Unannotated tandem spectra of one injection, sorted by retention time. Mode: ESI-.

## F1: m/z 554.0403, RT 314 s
59.012 7
60.017 2
141.018 100
142.021 41
143.021 43
143.992 8
144.023 13
223.021 17
224.023 13
225.027 12
226.025 9
305.017 5
306.027 6
307.026 9
308.026 8
329.987 3

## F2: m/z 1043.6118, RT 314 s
141.015 10
223.019 7
305.025 26
306.024 5
387.026 57
388.028 14
469.027 51
470.032 19
551.029 94
552.033 54
633.038 68
634.042 53
715.037 76
716.045 100
797.043 21
798.039 29
879.039 10
880.044 16
961.034 5
962.041 6

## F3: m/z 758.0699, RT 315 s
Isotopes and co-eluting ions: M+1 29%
141.018 37
142.021 5
184.055 22
223.019 27
224.025 6
266.064 15
305.027 44
307.028 6
328.982 54
348.063 62
387.026 36
388.028 8
389.022 5
389.041 5
410.985 100
411.988 6
430.065 42
469.027 6
470.044 6
493.001 12
512.067 13
574.983 8

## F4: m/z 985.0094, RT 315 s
328.980 2
410.982 9
492.992 9
574.990 25
656.993 57
657.998 2
738.996 100
740.001 4
821.006 55
822.009 3
903.001 12

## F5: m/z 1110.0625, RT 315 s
141.018 6
223.025 6
305.017 9
328.985 9
410.988 25
492.976 15
551.029 9
574.980 36
575.007 46
633.024 9
656.990 67
715.049 9
739.008 100
739.993 9
782.051 9
782.083 9
783.026 9
821.006 81
864.064 9
903.001 20
946.069 12
1028.043 9

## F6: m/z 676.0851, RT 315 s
59.015 4
102.057 3
141.018 66
142.021 5
143.031 3
184.059 100
185.057 3
223.019 39
224.027 3
225.019 3
266.064 74
305.022 47
306.024 5
307.023 5
308.036 3
348.060 70
348.113 3
349.073 4
387.037 13
389.030 5
430.068 30
471.029 4

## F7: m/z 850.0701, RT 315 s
59.015 4
141.017 100
142.018 2
223.019 38
305.022 76
306.027 5
387.026 49
388.028 5
410.988 7
469.027 21
470.026 4
492.979 7
551.029 9
574.997 17
575.988 2
656.997 29
658.002 4
738.996 47
740.005 8
820.994 40
821.997 5

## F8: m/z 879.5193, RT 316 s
141.017 18
223.019 14
305.022 55
306.027 8
387.026 100
388.025 21
469.027 55
470.032 17
551.029 39
552.033 17
633.038 13
634.043 8
715.034 4
716.037 3

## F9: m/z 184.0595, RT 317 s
59.010 10
59.019 7
102.057 100

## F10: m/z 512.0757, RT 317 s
59.012 2
102.056 28
141.017 33
142.018 2
184.057 100
185.063 2
223.019 4
266.065 5

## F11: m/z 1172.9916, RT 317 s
141.017 6
184.061 8
387.027 4
469.027 5
680.976 4
715.038 4
762.962 5
797.039 4
844.912 5
844.957 20
926.965 45
927.962 4
927.983 6
949.037 4
1008.883 5
1008.972 100
1009.950 6
1009.977 5
1043.052 4
1090.981 77
1091.928 4
1091.960 7

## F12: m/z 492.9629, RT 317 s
59.016 2
141.018 8
246.981 100
328.988 46

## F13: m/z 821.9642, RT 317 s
141.022 3
246.981 19
247.980 2
328.980 28
329.993 14
330.981 2
410.700 2
410.985 95
411.988 90
412.993 4
492.986 70
493.991 57
495.003 6
574.987 66
575.988 100
576.980 6
657.004 20
657.995 80
658.987 7
738.989 4
740.005 15
741.015 2

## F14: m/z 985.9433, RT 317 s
328.988 4
410.979 9
411.986 8
492.983 13
494.000 8
574.997 26
575.998 23
576.987 2
656.990 32
657.995 53
658.990 3
738.996 36
740.005 100
741.007 9
821.006 18
822.005 67
823.004 4
903.018 3
904.002 19

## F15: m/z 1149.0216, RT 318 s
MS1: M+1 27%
574.994 2
656.993 9
738.996 19
821.002 70
822.001 3
902.997 79
903.998 7
985.005 100
986.006 6
1067.007 29
1149.013 5

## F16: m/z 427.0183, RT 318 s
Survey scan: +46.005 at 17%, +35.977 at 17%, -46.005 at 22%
59.016 30
99.006 3
141.023 100
142.030 3
181.020 4
223.017 4
223.034 4

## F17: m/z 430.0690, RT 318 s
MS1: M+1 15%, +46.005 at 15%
59.016 19
102.053 40
141.018 100
142.023 5
184.009 5
184.061 94
202.051 5
223.019 5

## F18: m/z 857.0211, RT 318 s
141.013 11
246.970 5
246.992 5
282.967 7
283.038 5
305.017 5
328.983 27
362.976 5
364.973 20
365.042 5
387.026 9
410.982 100
446.984 9
447.028 7
448.063 7
492.995 63
528.974 7
530.057 9
574.987 92
610.986 7
657.004 36
738.989 11

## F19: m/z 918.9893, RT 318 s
141.020 31
223.021 38
305.022 69
387.026 100
410.979 5
469.033 85
492.998 7
551.030 68
574.987 13
590.963 5
633.035 80
656.997 24
672.984 5
673.013 7
694.047 5
695.055 5
695.081 7
715.045 49
738.993 16
739.012 9
797.043 43
879.027 14

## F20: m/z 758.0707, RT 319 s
141.017 24
143.026 2
184.061 21
223.019 9
246.986 5
266.062 16
305.020 17
307.031 2
328.980 48
348.066 49
387.024 19
388.025 5
389.031 4
409.704 2
410.982 100
411.989 4
430.074 33
469.018 4
492.989 20
512.036 4
512.080 9
574.994 11

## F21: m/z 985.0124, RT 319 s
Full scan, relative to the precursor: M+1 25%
410.985 7
492.986 8
574.994 22
656.997 57
658.003 2
739.001 100
740.006 4
821.007 57
822.001 2
902.998 13

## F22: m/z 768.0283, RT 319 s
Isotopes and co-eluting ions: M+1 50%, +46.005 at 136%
59.015 12
141.015 100
142.021 5
223.019 40
305.020 61
306.027 3
328.988 3
387.024 29
410.988 17
440.059 2
469.024 7
492.983 17
493.985 2
522.023 4
574.990 32
575.985 2
576.015 3
604.028 2
656.997 45
658.003 7
738.989 45
739.998 7

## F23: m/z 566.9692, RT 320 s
59.014 4
141.015 100
223.021 34
305.025 18
321.021 3

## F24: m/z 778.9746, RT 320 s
59.013 2
141.015 100
187.014 2
223.023 47
305.018 11
328.980 9
368.978 4
387.016 4
410.980 25
450.971 9
474.050 4
492.980 9
492.999 9
532.980 14
574.997 7
578.047 4
614.984 11
615.008 7
615.981 4
680.954 7
696.990 11
762.963 7

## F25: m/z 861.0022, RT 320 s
59.018 11
141.017 100
223.019 23
305.030 23
368.978 11
370.005 17
387.030 17
410.991 23
450.965 11
452.004 17
469.009 11
532.976 29
533.041 17
574.974 11
575.008 29
614.977 88
615.977 11
633.018 11
638.076 11
696.983 46
697.020 17
779.002 17

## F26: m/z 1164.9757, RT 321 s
141.014 22
305.020 26
387.027 34
469.028 70
551.030 89
633.028 60
715.038 98
738.986 25
797.036 81
821.011 69
836.983 27
879.045 88
903.011 100
918.987 56
961.044 73
984.966 28
985.010 69
985.037 51
1000.964 96
1043.057 49
1082.985 32
1125.054 38

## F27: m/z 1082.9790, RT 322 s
141.021 21
223.022 11
305.026 35
387.033 46
469.026 58
551.038 57
574.982 12
633.040 65
656.992 27
715.040 60
738.995 60
754.975 29
797.041 50
821.005 100
836.969 41
879.063 38
903.000 59
919.002 52
961.055 41
985.008 21
1000.997 18
1043.054 32

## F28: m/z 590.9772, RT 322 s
59.014 5
141.017 100
181.011 7
181.024 2
223.024 32
246.986 4
263.026 21
284.049 2
285.059 4
305.026 37
326.999 2
328.981 6
345.024 17
367.055 2
387.019 3
410.992 2
469.047 2
561.287 2

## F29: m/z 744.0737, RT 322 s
141.017 9
170.043 5
223.020 9
246.989 13
252.045 10
305.001 4
305.026 14
328.979 100
329.978 4
334.047 11
387.025 7
410.984 96
411.976 4
416.044 25
416.070 5
417.028 5
438.003 4
469.017 5
492.991 5
498.051 7
608.968 4

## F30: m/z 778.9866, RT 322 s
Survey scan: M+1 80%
59.012 10
123.996 10
141.017 67
223.022 19
246.982 10
252.051 10
305.026 29
328.976 29
334.057 19
368.974 29
410.975 38
411.004 29
416.053 19
450.969 19
450.981 19
493.003 29
532.991 100
574.995 38
614.971 29
614.995 69
697.007 19
762.945 29

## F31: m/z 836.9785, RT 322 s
59.015 10
141.014 27
223.026 16
305.026 51
328.979 16
345.027 7
367.063 7
387.022 70
387.058 7
410.981 100
469.023 85
469.056 13
493.000 65
508.957 13
531.072 10
551.025 25
574.985 79
590.971 10
633.044 35
657.006 34
672.975 13
715.044 16

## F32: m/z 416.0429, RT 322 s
59.012 14
88.039 71
141.019 43
170.047 100

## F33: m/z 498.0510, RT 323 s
88.036 14
141.015 41
170.045 100
171.023 21
223.021 7
253.147 7

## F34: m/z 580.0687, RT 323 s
59.013 11
88.043 22
89.023 11
141.022 58
142.022 11
170.045 100
171.023 22
171.036 11
223.015 33
252.038 22
274.001 11
305.030 11
334.041 33

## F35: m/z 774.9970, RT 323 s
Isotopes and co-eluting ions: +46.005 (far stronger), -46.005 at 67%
141.014 20
223.019 30
280.973 20
282.979 62
283.017 30
305.020 30
364.957 20
364.984 100
365.030 20
366.053 40
387.019 20
446.975 40
447.023 30
447.044 20
448.045 20
448.063 40
528.988 20
529.039 20
530.045 30
530.071 20
610.997 20
630.973 20

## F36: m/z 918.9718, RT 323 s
141.020 13
223.021 10
305.023 100
328.978 8
328.988 8
387.024 88
410.986 32
469.034 48
492.996 38
551.027 54
574.984 81
575.992 8
590.970 8
613.076 8
633.032 70
656.984 57
672.956 13
715.035 34
738.998 48
754.962 42
797.060 16
821.003 13

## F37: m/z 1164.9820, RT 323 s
387.024 74
469.016 27
551.030 54
633.046 39
656.987 27
715.035 50
739.001 34
797.040 69
820.991 72
836.972 38
879.041 59
879.083 27
903.003 98
918.974 66
961.062 43
985.011 72
1000.964 100
1001.004 81
1043.057 41
1067.009 41
1082.958 34
1083.005 34

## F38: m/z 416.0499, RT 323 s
59.014 10
88.042 85
89.019 3
141.020 38
169.999 3
170.047 100
171.021 6
386.182 3

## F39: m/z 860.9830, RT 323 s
59.011 11
141.019 85
223.009 11
305.023 27
328.991 11
368.962 16
387.027 27
410.980 61
410.997 16
450.968 16
492.983 30
532.983 80
574.991 27
575.021 11
598.949 11
614.994 100
656.998 16
696.976 71
698.004 11
738.990 16
778.983 21
779.010 16

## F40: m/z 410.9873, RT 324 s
59.013 17
141.017 59
164.978 6
246.982 100

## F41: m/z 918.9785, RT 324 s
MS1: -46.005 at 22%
141.017 19
223.015 6
305.020 43
328.986 16
387.024 55
410.983 25
469.028 35
492.980 40
551.037 42
574.991 64
590.946 6
590.981 16
633.046 36
656.987 100
672.959 20
715.042 25
738.990 56
754.977 28
797.032 19
820.991 9
821.016 8
879.049 12

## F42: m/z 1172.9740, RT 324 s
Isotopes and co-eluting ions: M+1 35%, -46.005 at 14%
141.019 3
680.955 2
762.944 7
844.962 15
926.957 37
1008.973 94
1009.969 7
1090.973 100
1091.985 6
1172.983 58

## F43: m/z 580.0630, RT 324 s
141.017 50
141.030 25
170.045 100
171.028 25
223.026 25
252.040 25
305.030 25
334.049 25
334.069 50
438.134 25

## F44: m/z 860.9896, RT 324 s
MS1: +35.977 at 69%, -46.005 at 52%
59.011 8
141.022 31
223.011 8
286.976 23
305.013 16
328.973 8
328.988 8
368.968 8
387.027 8
410.980 23
411.000 16
434.940 8
450.977 23
492.990 16
532.983 39
575.001 16
598.970 23
614.987 100
615.019 23
657.005 39
696.976 39
778.979 16

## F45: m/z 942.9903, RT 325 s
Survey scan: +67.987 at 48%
59.018 10
141.019 64
223.021 21
305.023 36
387.021 26
387.038 10
410.977 10
469.019 10
492.971 10
532.967 15
614.998 75
615.019 15
680.940 21
696.987 100
738.994 15
762.940 21
778.940 15
778.998 63
820.991 15
844.942 21
860.909 15
860.983 21

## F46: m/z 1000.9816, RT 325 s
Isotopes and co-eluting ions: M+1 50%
141.019 9
223.017 7
305.020 18
387.030 16
410.974 7
469.022 13
492.987 7
551.034 23
574.984 26
633.039 15
656.998 60
672.963 14
715.042 24
739.001 100
754.993 42
797.032 9
821.003 46
836.923 9
836.980 36
879.041 12
903.028 22
918.970 12

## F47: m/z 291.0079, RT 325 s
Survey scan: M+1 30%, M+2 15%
44.999 78
59.015 100
59.025 31
127.003 81
127.011 31
141.017 31

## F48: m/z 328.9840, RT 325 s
59.016 72
141.015 100
164.975 7
246.979 13

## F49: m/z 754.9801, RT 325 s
59.012 4
127.002 7
141.015 14
223.023 7
246.970 7
305.015 14
305.037 4
328.988 22
366.048 4
367.070 7
387.032 11
410.983 100
427.011 7
449.060 7
469.028 14
492.983 37
508.975 11
531.058 11
551.020 7
574.988 32
590.950 7
613.069 7

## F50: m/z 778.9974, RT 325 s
59.012 19
141.015 84
223.011 13
246.979 13
305.018 19
328.983 31
368.968 19
368.995 13
387.041 13
410.983 100
411.014 13
411.995 13
450.968 55
493.002 44
532.977 92
574.981 25
598.949 13
614.991 84
680.940 19
696.976 52
697.002 19
762.947 25

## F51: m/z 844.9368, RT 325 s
59.013 2
141.014 9
142.025 2
223.017 4
305.025 9
352.938 2
386.999 2
387.024 2
410.960 2
434.940 11
450.974 2
469.019 4
516.941 28
517.050 4
517.932 2
532.973 4
598.949 93
599.950 7
680.962 100
681.948 7
681.974 7
762.971 29

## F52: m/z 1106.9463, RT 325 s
141.017 36
305.013 22
305.030 22
387.021 29
469.016 22
598.949 29
680.965 22
762.940 36
762.978 22
779.002 29
844.946 29
844.982 22
860.917 22
860.958 29
860.983 22
861.012 22
926.944 36
942.931 36
942.996 100
1008.955 36
1024.930 80
1024.984 29

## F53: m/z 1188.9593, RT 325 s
141.017 28
305.023 28
387.024 28
469.010 19
469.031 28
844.938 19
844.962 19
844.995 19
860.917 19
926.935 28
926.983 46
942.905 28
942.931 37
1008.933 46
1008.977 46
1009.000 28
1024.921 46
1024.948 59
1090.945 46
1090.982 100
1106.950 59
1129.069 28

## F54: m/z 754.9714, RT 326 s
141.015 8
223.021 6
246.979 2
284.048 2
305.018 6
328.986 20
345.016 4
387.032 6
409.693 4
410.986 100
411.992 4
426.950 8
427.011 4
492.986 44
508.956 4
508.979 4
551.024 4
551.057 4
574.981 14
576.019 4
590.977 4
656.994 4

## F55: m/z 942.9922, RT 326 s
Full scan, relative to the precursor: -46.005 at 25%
141.014 48
223.017 15
305.018 19
387.024 19
387.038 11
410.974 15
532.977 15
532.996 11
574.971 11
598.963 11
614.987 62
656.969 11
656.984 15
680.947 19
696.994 100
697.996 15
738.978 11
739.032 11
762.967 21
762.986 15
779.006 58
861.016 30

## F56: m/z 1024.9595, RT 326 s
59.012 12
141.015 30
223.023 12
223.034 12
305.015 18
387.019 30
614.980 18
696.946 18
696.998 35
762.963 30
778.990 97
844.938 18
844.966 48
844.999 24
860.905 18
861.000 100
861.024 49
926.944 24
942.918 18
942.974 46
943.009 24
1024.948 24

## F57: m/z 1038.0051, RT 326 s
59.013 15
141.019 100
142.008 5
142.023 15
223.017 19
305.020 60
306.020 5
387.027 24
469.031 10
545.017 5
628.004 5
710.012 10
710.042 10
732.039 5
771.081 5
778.955 5
778.986 5
791.990 5
792.022 5
873.982 10
874.020 10
956.002 10

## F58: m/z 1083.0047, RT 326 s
141.022 8
305.023 19
387.024 8
411.000 5
492.999 8
551.030 8
574.984 8
633.035 11
657.005 30
715.046 8
738.997 71
754.961 31
821.003 100
822.014 14
836.984 39
902.998 86
904.008 8
918.987 63
919.967 8
985.019 28
1000.959 31
1001.031 8

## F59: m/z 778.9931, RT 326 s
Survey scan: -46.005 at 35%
141.015 21
141.029 5
223.019 10
246.977 10
286.954 5
286.971 5
286.990 5
305.015 10
328.991 21
368.973 21
410.983 33
434.946 10
450.983 42
492.974 15
532.983 100
574.984 21
574.994 10
598.946 10
614.984 59
696.983 15
762.944 10
762.979 10

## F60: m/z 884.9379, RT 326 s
141.020 67
328.973 33
368.960 33
410.977 100
450.989 67
492.974 33
532.980 33
557.017 33
574.984 33
579.065 67
614.980 33
638.904 33
638.957 100
661.071 67
680.955 33
720.897 33
720.950 100
802.950 100
802.974 33
802.998 67

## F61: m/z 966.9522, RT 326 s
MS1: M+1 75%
141.004 25
141.015 100
141.024 50
305.013 25
305.025 25
387.008 25
532.970 50
551.020 25
638.929 25
640.073 25
661.042 25
720.916 25
720.942 50
720.972 50
743.037 25
762.944 50
762.971 25
786.925 25
802.946 50
884.917 50
884.942 50
884.979 75

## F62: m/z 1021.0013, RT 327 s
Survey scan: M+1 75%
59.013 20
141.015 100
223.013 20
387.021 20
528.991 20
610.983 40
633.043 20
680.944 20
691.984 20
692.924 20
692.972 20
714.956 40
762.963 60
762.990 40
796.973 60
816.970 40
844.950 60
878.920 40
878.949 40
898.941 40
926.940 40
960.957 60

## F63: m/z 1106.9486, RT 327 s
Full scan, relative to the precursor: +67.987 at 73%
141.010 20
305.015 20
387.024 20
551.024 20
680.944 20
762.936 20
762.963 30
778.991 20
779.022 20
844.954 49
860.930 40
860.987 30
861.020 20
926.906 20
926.953 58
942.944 56
1008.955 100
1008.996 39
1024.903 30
1024.939 49
1024.993 30
1106.950 30

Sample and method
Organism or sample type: Homo sapiens
Acquired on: ABI Sciex 6600 TripleTOF
Study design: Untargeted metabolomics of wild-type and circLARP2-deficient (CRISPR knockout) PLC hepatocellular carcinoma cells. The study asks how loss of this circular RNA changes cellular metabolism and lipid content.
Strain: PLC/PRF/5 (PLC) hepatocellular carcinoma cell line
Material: Cultured cells
Genotype: wild type
Run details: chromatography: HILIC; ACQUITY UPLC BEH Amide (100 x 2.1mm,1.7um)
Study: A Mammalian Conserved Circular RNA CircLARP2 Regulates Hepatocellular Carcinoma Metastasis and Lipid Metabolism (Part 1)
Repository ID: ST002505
